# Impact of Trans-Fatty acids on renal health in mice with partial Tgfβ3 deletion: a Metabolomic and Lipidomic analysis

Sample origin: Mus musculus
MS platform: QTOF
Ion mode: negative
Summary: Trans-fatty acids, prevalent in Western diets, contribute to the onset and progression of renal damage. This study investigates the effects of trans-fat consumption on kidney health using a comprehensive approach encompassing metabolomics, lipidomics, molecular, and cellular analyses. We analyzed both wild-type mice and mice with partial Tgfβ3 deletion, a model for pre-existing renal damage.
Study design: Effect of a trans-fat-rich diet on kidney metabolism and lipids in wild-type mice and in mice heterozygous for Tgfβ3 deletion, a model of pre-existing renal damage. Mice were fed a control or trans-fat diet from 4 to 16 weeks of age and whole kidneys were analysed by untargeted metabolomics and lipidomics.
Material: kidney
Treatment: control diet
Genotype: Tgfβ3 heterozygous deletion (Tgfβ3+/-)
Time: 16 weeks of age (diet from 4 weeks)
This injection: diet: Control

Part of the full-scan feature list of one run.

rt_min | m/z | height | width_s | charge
32.73 | 130.966 | 3.1e4 | 6 | -
32.73 | 304.913 | 1.4e4 | 5 | 1
32.73 | 136.984 | 8.1e3 | 10 | -
32.73 | 409.108 | 6.4e3 | 9 | 1
32.74 | 94.995 | 4.4e3 | 38 | -
32.76 | 92.996 | 6.0e4 | 63 | -
32.76 | 142.993 | 1.9e4 | 76 | -
32.76 | 344.979 | 8.3e3 | 54 | -
32.78 | 512.961 | 9.1e3 | 19 | 1
32.79 | 96.960 | 6.5e3 | 13 | -
32.81 | 144.992 | 1.3e4 | 28 | -
32.81 | 612.954 | 6.7e3 | 18 | -
32.81 | 412.967 | 5.7e3 | 24 | -
32.81 | 186.980 | 5.5e3 | 18 | -
32.83 | 462.964 | 8.4e3 | 19 | 1
32.83 | 562.958 | 8.2e3 | 22 | 1
32.83 | 154.992 | 4.9e3 | 136 | -
32.84 | 294.982 | 1.2e4 | 21 | -
32.86 | 662.952 | 4.5e3 | 20 | -
33.31 | 1033.990 | 3.4e5 | 809 | 1
33.38 | 1035.992 | 9.9e3 | 788 | -
33.41 | 190.929 | 1.8e4 | 42 | -
33.43 | 102.949 | 2.6e4 | 41 | 1
33.43 | 146.938 | 2.6e4 | 39 | -
33.43 | 58.959 | 8.2e3 | 39 | -
33.44 | 335.862 | 6.7e3 | 10 | -
33.46 | 158.979 | 1.6e4 | 11 | -
33.46 | 319.890 | 1.5e4 | 8 | -
33.46 | 114.989 | 1.2e4 | 12 | -
33.46 | 221.947 | 9.8e3 | 771 | -
33.46 | 134.865 | 5.9e3 | 9 | -
33.46 | 132.868 | 4.6e3 | 10 | -
33.46 | 303.912 | 4.4e3 | 10 | -
33.48 | 174.956 | 6.9e4 | 8 | 1
33.48 | 130.966 | 4.3e4 | 9 | 1
33.48 | 304.914 | 2.4e4 | 7 | 1
33.48 | 320.887 | 1.4e4 | 9 | -
33.48 | 288.936 | 1.0e4 | 8 | 1
33.48 | 135.911 | 5.2e3 | 13 | -
33.49 | 92.920 | 7.0e3 | 11 | -
33.49 | 91.922 | 5.8e3 | 8 | -
33.51 | 894.942 | 2.4e4 | 53 | 1
33.51 | 944.939 | 1.8e4 | 52 | 1
33.51 | 110.983 | 1.2e4 | 12 | -
33.51 | 830.947 | 1.1e4 | 61 | 1
33.51 | 136.910 | 6.0e3 | 18 | -
33.51 | 191.947 | 5.5e3 | 9 | -
33.53 | 880.944 | 7.7e3 | 18 | 1
33.53 | 307.855 | 6.0e3 | 8 | -
33.53 | 1115.989 | 4.6e3 | 26 | 1
33.53 | 173.871 | 4.4e3 | 7 | -
33.54 | 230.987 | 6.1e5 | 54 | 1
33.54 | 180.990 | 3.4e5 | 26 | 1
33.54 | 244.985 | 3.6e4 | 12 | 1
33.54 | 194.989 | 2.6e4 | 25 | -
33.56 | 280.984 | 4.8e5 | 9 | 1
33.56 | 130.993 | 3.3e5 | 24 | 1
33.56 | 98.956 | 1.1e4 | 13 | -
33.56 | 208.984 | 9.2e3 | 55 | -
33.56 | 278.987 | 8.7e3 | 8 | -
33.56 | 228.991 | 8.2e3 | 31 | -
33.56 | 451.873 | 6.8e3 | 8 | -
33.56 | 328.984 | 6.7e3 | 7 | -
33.56 | 172.991 | 6.6e3 | 9 | -
33.56 | 401.877 | 6.1e3 | 7 | -
33.56 | 840.955 | 4.9e3 | 7 | -
33.56 | 940.949 | 4.7e3 | 7 | -
33.56 | 890.952 | 4.7e3 | 8 | -
33.56 | 378.981 | 4.6e3 | 7 | -
33.56 | 394.976 | 4.4e3 | 56 | -
33.58 | 330.981 | 1.7e5 | 7 | 1
33.58 | 380.977 | 1.3e5 | 8 | 1
33.58 | 430.974 | 1.2e5 | 7 | 1
33.58 | 162.839 | 7.2e4 | 5 | 1
33.58 | 197.808 | 3.4e4 | 5 | -
33.58 | 156.997 | 2.4e4 | 10 | 1
33.58 | 311.169 | 1.8e4 | 16 | 1
33.58 | 265.148 | 1.7e4 | 18 | 1
33.58 | 544.967 | 1.7e4 | 8 | 1
33.58 | 199.805 | 1.7e4 | 4 | -
33.58 | 407.825 | 1.5e4 | 4 | -
33.58 | 405.828 | 1.5e4 | 4 | -
33.58 | 455.824 | 1.3e4 | 4 | -
33.58 | 357.828 | 1.3e4 | 4 | -
33.58 | 457.821 | 1.3e4 | 4 | -
33.58 | 355.831 | 1.3e4 | 4 | -
33.58 | 494.970 | 1.1e4 | 8 | 1
33.58 | 179.840 | 8.5e3 | 4 | -
33.58 | 505.821 | 7.5e3 | 4 | -
33.58 | 181.838 | 7.4e3 | 4 | -
33.58 | 144.872 | 7.3e3 | 8 | -
33.58 | 118.993 | 7.1e3 | 28 | -
33.58 | 309.174 | 7.0e3 | 16 | 1
33.58 | 507.819 | 6.5e3 | 4 | -
33.58 | 273.828 | 6.0e3 | 4 | -
33.58 | 143.865 | 6.0e3 | 6 | -
33.58 | 444.973 | 5.4e3 | 7 | -
33.58 | 409.821 | 5.1e3 | 4 | -
33.58 | 297.153 | 5.0e3 | 16 | -
33.58 | 158.847 | 4.7e3 | 5 | -
